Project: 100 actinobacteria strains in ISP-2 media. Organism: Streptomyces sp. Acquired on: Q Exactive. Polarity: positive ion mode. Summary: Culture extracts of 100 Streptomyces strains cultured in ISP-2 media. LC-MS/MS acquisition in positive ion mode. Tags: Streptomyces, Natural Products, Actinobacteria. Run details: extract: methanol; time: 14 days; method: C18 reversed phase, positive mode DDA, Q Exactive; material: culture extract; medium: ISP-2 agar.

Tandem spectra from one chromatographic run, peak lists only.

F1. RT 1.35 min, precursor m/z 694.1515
115.087: 29
116.071: 45
133.097: 130
176.053: 105
195.076: 60
200.053: 23
202.118: 37
258.108: 512
259.112: 36
283.053: 54
342.127: 32
370.122: 67
387.148: 31
399.167: 39
415.144: 60
433.154: 999
434.157: 122
562.198: 24
596.184: 25

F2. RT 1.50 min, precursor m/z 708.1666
136.062: 59
147.113: 87
176.053: 42
209.092: 65
216.134: 25
218.063: 49
226.118: 23
272.124: 349
283.053: 50
356.142: 57
384.137: 24
401.164: 32
411.148: 28
413.181: 35
429.158: 36
447.169: 999
448.172: 130
576.212: 40
610.200: 65

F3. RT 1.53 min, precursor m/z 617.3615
129.102: 77
161.128: 114
200.103: 100
216.097: 77
269.124: 227
271.140: 81
287.134: 131
299.171: 113
313.150: 108
323.134: 141
330.177: 114
340.161: 999
341.182: 141
358.172: 814
412.219: 380
429.245: 367
439.230: 870
440.231: 99
457.240: 681
458.244: 106
538.298: 151
556.308: 161

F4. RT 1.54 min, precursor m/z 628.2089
129.102: 64
130.050: 46
130.086: 75
147.113: 361
176.053: 160
200.053: 44
209.092: 284
216.134: 69
218.063: 210
226.119: 92
257.074: 45
272.124: 999
273.127: 55
283.053: 134
338.132: 43
356.142: 126
384.138: 49
401.164: 108
411.148: 72
429.158: 51
447.169: 863
448.173: 136

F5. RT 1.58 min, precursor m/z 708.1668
130.086: 23
147.113: 87
176.053: 45
209.092: 62
216.134: 25
218.063: 59
226.118: 26
272.124: 367
273.127: 24
283.053: 44
356.142: 56
384.137: 24
401.164: 41
411.148: 25
413.181: 43
429.159: 35
447.169: 999
448.172: 149
576.212: 41
610.200: 69

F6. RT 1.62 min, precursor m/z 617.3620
129.102: 115
161.128: 98
200.103: 89
216.098: 109
269.124: 262
287.135: 135
299.171: 106
313.151: 106
323.135: 140
340.161: 999
341.182: 153
358.172: 724
411.235: 88
412.219: 453
429.246: 351
439.230: 848
457.240: 656
458.244: 93
511.287: 100
528.313: 89
538.299: 125
556.309: 155

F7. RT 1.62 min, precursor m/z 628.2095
129.102: 102
130.086: 54
147.113: 362
153.102: 57
176.053: 194
200.052: 77
209.092: 274
216.134: 82
218.063: 229
226.118: 97
272.124: 999
273.128: 71
283.053: 193
338.132: 45
356.142: 138
384.138: 53
401.163: 101
411.148: 67
413.181: 56
429.159: 54
447.169: 972
448.173: 131

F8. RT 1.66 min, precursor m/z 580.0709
129.102: 45
130.050: 33
143.045: 72
162.037: 33
176.053: 999
177.056: 107
186.091: 58
218.063: 104
250.053: 52
255.059: 38
258.058: 48
259.107: 31
273.069: 46
274.053: 37
291.079: 158
301.064: 31
302.048: 85
318.090: 195
319.074: 295
319.094: 69
337.085: 916
338.088: 101

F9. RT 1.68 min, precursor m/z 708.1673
130.086: 20
147.113: 86
176.053: 41
209.092: 54
216.134: 24
218.063: 52
226.119: 26
272.124: 330
273.128: 22
283.053: 39
356.143: 51
384.138: 20
401.164: 46
411.148: 21
413.182: 46
429.159: 32
447.169: 999
448.173: 142
576.211: 42
610.200: 58

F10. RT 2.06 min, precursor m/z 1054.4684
167.081: 72
169.133: 118
185.092: 57
187.108: 185
197.128: 105
238.119: 132
256.129: 72
312.155: 151
353.145: 58
383.192: 86
424.182: 156
427.182: 999
428.185: 95
442.193: 164
498.219: 110
567.278: 46
613.283: 568
614.286: 84
638.314: 46
682.304: 149
684.322: 47
868.398: 51

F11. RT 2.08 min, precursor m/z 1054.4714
167.081: 95
169.133: 141
185.092: 62
187.108: 230
197.128: 117
238.118: 186
256.129: 79
284.124: 40
312.155: 163
353.145: 77
383.192: 63
424.183: 164
427.182: 999
428.186: 99
442.193: 144
498.220: 117
567.277: 62
613.283: 544
614.286: 61
682.303: 134
684.319: 61
868.398: 54

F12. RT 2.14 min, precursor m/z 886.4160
195.113: 59
227.103: 76
296.124: 51
296.160: 35
324.155: 342
340.186: 45
341.182: 29
393.176: 46
409.244: 78
437.239: 176
454.230: 29
522.219: 82
534.256: 39
551.282: 110
573.287: 76
608.341: 41
625.321: 31
635.301: 51
652.329: 29
653.313: 124
670.340: 999
671.344: 185

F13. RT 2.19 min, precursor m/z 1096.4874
132.102: 316
229.155: 519
241.082: 372
243.109: 392
258.108: 248
337.114: 184
339.203: 419
351.130: 176
354.141: 304
355.125: 187
368.156: 209
369.140: 668
372.151: 215
386.167: 200
465.172: 192
466.156: 340
483.183: 554
500.210: 319
594.215: 338
611.242: 999
723.258: 362
740.284: 704

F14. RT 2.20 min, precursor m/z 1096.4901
132.102: 262
229.155: 441
241.082: 321
243.109: 405
258.108: 258
337.114: 227
339.203: 406
351.130: 183
354.141: 265
368.156: 228
369.140: 658
372.151: 178
386.167: 214
438.162: 181
465.172: 257
466.156: 274
483.183: 511
500.210: 321
594.215: 370
611.242: 999
723.258: 323
740.284: 705

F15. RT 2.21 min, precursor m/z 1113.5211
132.102: 295
229.155: 370
241.082: 268
243.108: 385
258.108: 222
337.114: 226
339.202: 363
354.141: 229
368.157: 175
369.140: 513
372.151: 179
386.167: 202
465.174: 172
466.156: 190
483.183: 497
500.209: 350
594.214: 430
611.241: 999
612.248: 160
723.258: 396
740.284: 835
741.284: 165

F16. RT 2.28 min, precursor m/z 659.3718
187.108: 78
200.103: 104
203.139: 138
216.098: 75
269.124: 261
287.135: 162
299.171: 106
313.150: 121
323.135: 163
330.177: 99
340.161: 999
341.164: 82
341.182: 195
358.172: 736
411.235: 72
412.219: 338
429.245: 311
439.230: 649
440.228: 71
457.240: 485
538.298: 108
556.309: 86

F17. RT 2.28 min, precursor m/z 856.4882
281.124: 126
299.135: 73
299.171: 127
339.130: 126
340.162: 100
356.156: 333
380.192: 102
409.183: 81
410.167: 186
427.193: 679
439.229: 99
455.225: 171
480.219: 79
481.204: 403
498.230: 999
499.233: 132
526.261: 290
580.271: 294
597.299: 690
598.302: 88
679.340: 79
696.365: 84

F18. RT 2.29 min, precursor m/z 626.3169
116.071: 138
169.097: 99
185.092: 111
186.087: 112
200.139: 128
213.087: 200
228.134: 185
266.113: 172
283.140: 205
284.124: 296
353.145: 87
370.172: 80
380.156: 86
381.140: 264
396.224: 301
398.167: 999
399.171: 110
466.229: 161
483.256: 174
494.224: 190
511.251: 798
512.255: 123

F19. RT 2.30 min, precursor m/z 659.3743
129.102: 97
187.108: 81
200.103: 144
203.139: 159
216.098: 90
244.093: 103
269.124: 278
270.145: 74
287.135: 198
299.171: 125
313.150: 105
323.134: 166
340.161: 999
341.182: 180
358.172: 807
394.209: 100
412.219: 414
429.245: 339
439.230: 699
457.240: 504
538.297: 104
556.308: 89

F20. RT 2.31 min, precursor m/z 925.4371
110.071: 18
129.102: 26
132.101: 21
213.123: 27
229.155: 23
245.113: 38
345.168: 15
397.182: 22
415.193: 40
440.226: 15
444.866: 16
495.184: 22
512.209: 151
592.235: 29
685.363: 23
721.715: 16
795.330: 48
796.330: 17
812.354: 86
813.354: 36
908.415: 20
925.436: 999

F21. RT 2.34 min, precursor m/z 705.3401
129.102: 334
216.098: 819
219.134: 512
230.077: 330
244.129: 377
270.145: 288
272.124: 506
287.098: 362
331.125: 712
353.109: 296
370.136: 360
371.119: 911
388.146: 960
419.192: 378
424.182: 490
441.209: 288
442.193: 517
452.177: 355
459.220: 999
469.204: 428
470.187: 396
487.215: 444

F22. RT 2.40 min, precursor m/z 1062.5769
299.171: 470
340.162: 621
358.172: 465
370.208: 434
410.203: 490
427.193: 524
428.215: 386
439.229: 738
457.240: 650
498.231: 611
568.272: 436
597.300: 474
615.310: 363
696.325: 619
714.334: 469
732.352: 395
767.367: 999
785.378: 902
803.388: 549
866.436: 783
884.446: 922
902.456: 702

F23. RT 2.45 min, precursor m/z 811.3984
116.071: 95
126.055: 73
129.102: 51
155.081: 35
183.149: 87
195.113: 174
211.144: 37
213.123: 450
227.103: 55
229.155: 38
245.113: 178
284.123: 60
310.176: 999
311.180: 81
355.161: 135
381.213: 35
457.207: 42
474.234: 56
482.239: 38
502.230: 59
599.283: 36
811.405: 111

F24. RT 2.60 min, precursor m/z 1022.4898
229.154: 9
244.130: 19
283.140: 23
397.183: 14
415.194: 14
440.226: 16
495.183: 15
509.273: 10
512.210: 129
513.212: 15
592.237: 13
663.273: 17
732.294: 8
782.414: 19
794.343: 18
879.429: 31
890.404: 15
907.426: 44
908.426: 8
925.437: 67
1005.459: 12
1022.489: 999

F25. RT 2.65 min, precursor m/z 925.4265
155.081: 68
186.087: 64
197.129: 36
213.124: 39
225.123: 72
240.098: 132
240.135: 26
257.160: 43
258.108: 95
285.155: 33
288.119: 364
298.103: 155
315.129: 130
354.164: 74
371.192: 43
464.213: 45
482.224: 192
521.235: 56
522.218: 59
539.246: 999
540.248: 145
610.319: 43

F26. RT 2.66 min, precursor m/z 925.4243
155.081: 60
186.087: 62
197.128: 39
213.123: 66
225.123: 68
239.150: 36
240.098: 136
258.109: 83
288.119: 347
298.103: 129
315.129: 110
326.170: 35
354.166: 71
371.192: 51
381.213: 104
382.216: 37
464.214: 41
482.225: 176
521.237: 53
522.216: 57
539.246: 999
540.249: 134

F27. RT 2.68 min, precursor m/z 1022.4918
213.123: 26
229.155: 16
292.834: 11
397.183: 12
440.224: 19
495.184: 13
504.424: 12
512.209: 124
513.213: 22
522.420: 12
592.235: 23
677.056: 12
717.513: 15
782.416: 13
794.342: 21
870.288: 13
879.435: 29
890.398: 15
907.428: 41
925.437: 44
1014.715: 14
1022.489: 999

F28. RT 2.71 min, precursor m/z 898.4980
200.103: 89
281.124: 112
299.135: 94
299.171: 104
339.130: 103
340.162: 106
356.156: 352
358.171: 88
380.193: 102
398.203: 79
410.167: 174
427.193: 686
439.229: 77
455.224: 190
480.220: 101
481.204: 385
498.231: 999
499.233: 104
526.262: 320
580.271: 294
597.299: 533
598.301: 87

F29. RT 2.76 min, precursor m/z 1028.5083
129.102: 109
155.081: 65
186.124: 81
229.119: 79
244.093: 51
269.124: 122
300.155: 59
326.184: 87
370.171: 53
383.192: 52
388.182: 999
389.185: 67
411.187: 75
500.271: 81
501.266: 230
528.267: 82
596.328: 57
613.354: 51
641.350: 51
750.340: 71
768.354: 76
897.393: 58

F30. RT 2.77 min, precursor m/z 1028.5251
129.102: 67
155.081: 51
187.071: 51
212.103: 41
229.118: 65
244.093: 41
269.124: 122
300.155: 56
316.113: 39
326.183: 72
327.166: 41
370.171: 62
388.182: 999
389.186: 73
411.187: 69
415.182: 45
483.246: 41
500.271: 46
501.268: 169
524.271: 42
528.266: 85
768.354: 42

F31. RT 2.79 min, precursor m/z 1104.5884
270.145: 400
299.171: 482
340.162: 872
358.172: 591
370.208: 579
410.203: 656
427.194: 557
428.214: 465
439.230: 815
457.240: 692
498.231: 568
568.272: 491
597.300: 395
625.293: 369
696.326: 627
714.335: 591
767.367: 999
785.378: 913
803.389: 561
866.436: 677
884.447: 779
902.457: 579

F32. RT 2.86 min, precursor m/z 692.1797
110.071: 49
116.071: 109
120.081: 49
126.055: 429
129.102: 61
146.060: 60
162.076: 167
174.055: 999
175.058: 36
201.123: 28
209.139: 25
213.123: 199
229.154: 24
237.134: 26
245.129: 24
273.108: 87
301.166: 38
339.067: 171
450.225: 23
478.218: 40
549.293: 64
577.288: 121

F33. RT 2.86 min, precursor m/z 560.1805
102.055: 28
110.071: 33
116.071: 93
120.081: 40
129.102: 46
185.092: 26
215.139: 25
229.155: 101
238.097: 197
239.081: 87
241.097: 29
267.076: 28
314.134: 41
315.138: 48
334.118: 261
335.151: 40
353.161: 55
379.140: 54
380.123: 92
397.150: 999
398.153: 130
428.222: 25

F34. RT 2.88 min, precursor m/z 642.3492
116.071: 85
127.087: 99
155.081: 189
183.149: 130
211.144: 68
213.087: 85
213.123: 68
229.155: 999
230.158: 102
244.093: 94
286.176: 385
300.119: 124
311.171: 82
316.187: 82
329.182: 61
339.166: 64
385.208: 65
396.188: 127
413.203: 165
414.204: 93
528.266: 82
642.354: 119

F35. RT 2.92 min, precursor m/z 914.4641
116.071: 26
167.081: 21
184.108: 47
195.076: 26
201.123: 20
212.103: 643
213.108: 22
213.123: 168
229.154: 999
230.158: 37
343.198: 36
395.191: 20
423.223: 53
440.250: 905
441.253: 104
651.334: 24
684.355: 25

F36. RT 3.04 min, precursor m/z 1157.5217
125.071: 44
256.144: 126
283.140: 76
284.139: 277
341.161: 126
381.141: 50
396.224: 138
398.167: 286
410.183: 45
428.192: 126
466.229: 65
483.256: 54
494.223: 65
511.251: 279
512.255: 52
515.225: 61
550.225: 61
629.268: 88
630.252: 155
647.278: 999
648.280: 120
760.362: 109

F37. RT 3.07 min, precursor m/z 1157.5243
213.087: 52
256.145: 110
283.140: 97
284.124: 65
284.139: 269
341.160: 145
368.229: 59
396.223: 127
398.167: 319
428.193: 136
466.230: 61
483.256: 87
494.225: 96
511.250: 354
515.224: 91
550.226: 56
611.257: 48
629.265: 85
630.250: 196
647.278: 999
648.281: 166
760.362: 75

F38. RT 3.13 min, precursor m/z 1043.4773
125.071: 77
169.097: 62
212.103: 61
213.087: 56
256.144: 208
283.140: 136
284.124: 105
284.139: 459
341.161: 154
368.229: 61
381.140: 76
396.224: 178
398.167: 450
428.192: 148
436.182: 67
483.256: 118
494.222: 88
511.251: 495
515.225: 132
533.235: 999
534.241: 104
646.318: 84

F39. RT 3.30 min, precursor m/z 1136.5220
155.081: 72
186.124: 57
201.123: 85
284.124: 640
300.155: 52
312.155: 102
369.213: 247
397.208: 678
429.235: 108
449.202: 49
468.281: 126
478.265: 69
496.276: 402
593.291: 75
610.319: 138
625.318: 154
694.342: 49
709.388: 126
807.425: 72
825.434: 999
826.437: 163
923.412: 192

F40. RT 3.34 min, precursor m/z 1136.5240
155.081: 78
186.123: 60
201.124: 107
284.124: 668
312.155: 120
369.213: 250
397.208: 726
429.234: 71
468.282: 115
478.264: 75
494.224: 60
496.277: 427
508.239: 55
542.318: 54
593.290: 72
610.318: 149
625.318: 193
709.384: 107
807.422: 78
825.435: 999
826.439: 182
923.410: 220

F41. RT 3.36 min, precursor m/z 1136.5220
155.081: 79
186.123: 77
201.123: 74
256.129: 81
284.124: 682
312.155: 116
369.213: 250
397.208: 758
398.209: 64
429.234: 118
468.282: 132
478.265: 82
496.276: 412
593.293: 75
610.318: 75
625.318: 177
694.339: 72
709.387: 67
807.422: 123
825.435: 999
826.438: 168
923.411: 265

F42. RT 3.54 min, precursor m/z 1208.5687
232.065: 14
236.867: 13
378.215: 26
397.184: 18
415.194: 18
440.224: 14
512.209: 176
512.244: 20
585.909: 14
663.274: 14
790.238: 14
794.341: 29
795.345: 18
879.431: 26
907.432: 20
1022.487: 48
1128.762: 16
1144.954: 14
1208.568: 999

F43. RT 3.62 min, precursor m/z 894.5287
101.071: 122
226.118: 585
325.187: 159
339.202: 502
342.201: 78
356.217: 85
410.277: 100
438.271: 200
455.286: 113
468.245: 664
539.319: 87
549.302: 83
553.334: 79
567.313: 618
568.317: 93
581.329: 460
652.402: 322
663.372: 77
680.397: 999
681.400: 175
751.471: 119
779.465: 302

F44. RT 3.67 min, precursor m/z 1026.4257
136.076: 536
185.128: 235
201.123: 256
229.118: 325
254.150: 519
277.155: 278
283.075: 398
300.155: 187
344.145: 999
392.181: 218
407.141: 457
415.182: 465
500.271: 212
507.208: 330
522.168: 252
528.267: 281
583.325: 233
620.292: 182
750.278: 322
895.334: 231
913.342: 509
1026.422: 186

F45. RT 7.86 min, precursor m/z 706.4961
109.101: 39
111.117: 33
121.101: 48
123.117: 31
135.117: 46
137.132: 22
149.133: 26
155.010: 22
219.211: 40
237.221: 87
251.237: 26
311.258: 94
325.273: 34
329.268: 34
565.482: 999
565.520: 212
566.485: 226
566.523: 39

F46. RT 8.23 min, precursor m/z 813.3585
123.041: 25
127.086: 23
145.097: 25
367.295: 31
401.067: 516
402.070: 61
429.062: 113
447.072: 999
448.075: 114
537.487: 26
813.360: 273

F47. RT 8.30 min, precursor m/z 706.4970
109.101: 30
111.117: 26
121.101: 38
123.117: 33
135.117: 44
137.132: 26
149.132: 25
219.211: 33
237.221: 88
251.237: 25
311.258: 97
325.273: 31
329.268: 37
565.482: 999
565.520: 155
566.485: 249
566.523: 47

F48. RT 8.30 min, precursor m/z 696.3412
337.023: 21
393.085: 33
469.117: 25
525.180: 298
526.183: 36
554.485: 26
581.242: 999
582.246: 181
637.305: 307
638.308: 63

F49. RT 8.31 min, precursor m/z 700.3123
120.966: 66
123.041: 36
164.008: 140
537.488: 82
559.469: 103
657.446: 25
659.287: 999
660.290: 235
700.314: 183

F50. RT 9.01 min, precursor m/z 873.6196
315.156: 29
441.297: 851
442.300: 114
455.313: 999
456.316: 145
482.324: 33
496.340: 37

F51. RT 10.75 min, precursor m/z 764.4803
123.042: 14
124.937: 10
132.987: 8
158.964: 10
166.022: 14
167.980: 137
181.995: 34
185.990: 8
226.021: 45
226.952: 34
240.966: 12
303.191: 9
317.206: 186
318.209: 21
427.221: 27
449.203: 32
470.264: 9
492.246: 141
493.250: 17
510.257: 11
721.439: 19
764.480: 999

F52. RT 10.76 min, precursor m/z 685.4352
120.966: 78
123.042: 154
137.058: 46
148.035: 170
158.964: 195
164.008: 258
181.083: 65
195.099: 77
197.078: 59
209.078: 57
210.978: 62
224.993: 59
226.951: 893
240.967: 350
253.104: 58
362.926: 63
523.473: 130
537.487: 361
538.491: 283
545.453: 155
643.430: 58
685.435: 999

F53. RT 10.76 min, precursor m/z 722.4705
109.101: 20
111.117: 19
167.980: 131
185.990: 52
226.952: 56
251.237: 27
252.240: 21
301.211: 26
325.273: 33
326.277: 32
329.269: 18
401.206: 75
415.222: 36
466.230: 100
480.246: 32
567.498: 25
579.497: 39
580.501: 371
581.510: 388
582.515: 55
679.428: 43
722.471: 999

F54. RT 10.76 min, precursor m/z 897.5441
226.951: 63
268.980: 34
286.990: 999
287.993: 39
305.001: 50
328.017: 34
437.203: 33
762.502: 37
778.495: 33
897.544: 307

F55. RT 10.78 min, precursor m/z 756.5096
120.966: 188
164.008: 272
226.952: 79
227.954: 26
331.261: 286
332.264: 33
345.276: 54
427.222: 160
441.237: 31
579.498: 194
580.501: 39
593.552: 137
601.480: 560
602.483: 126
615.494: 86
615.533: 144
616.542: 38
699.457: 999
700.460: 261
713.467: 131
714.474: 60
756.508: 66

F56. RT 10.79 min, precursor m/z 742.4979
120.966: 121
123.042: 32
145.997: 22
164.008: 203
226.951: 23
331.261: 317
332.264: 41
427.222: 207
428.226: 21
431.217: 25
449.228: 27
579.497: 181
580.501: 46
587.463: 38
600.505: 25
601.480: 619
602.483: 142
619.490: 62
685.440: 64
699.457: 999
700.460: 251
742.498: 149

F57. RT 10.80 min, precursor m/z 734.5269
109.101: 59
111.117: 38
121.101: 39
123.117: 45
135.117: 46
137.132: 28
149.132: 26
156.042: 30
233.226: 32
251.237: 93
325.273: 115
326.277: 22
329.268: 40
339.289: 24
579.498: 999
580.501: 302
592.540: 24
593.512: 224
593.550: 412
594.515: 62
594.554: 96
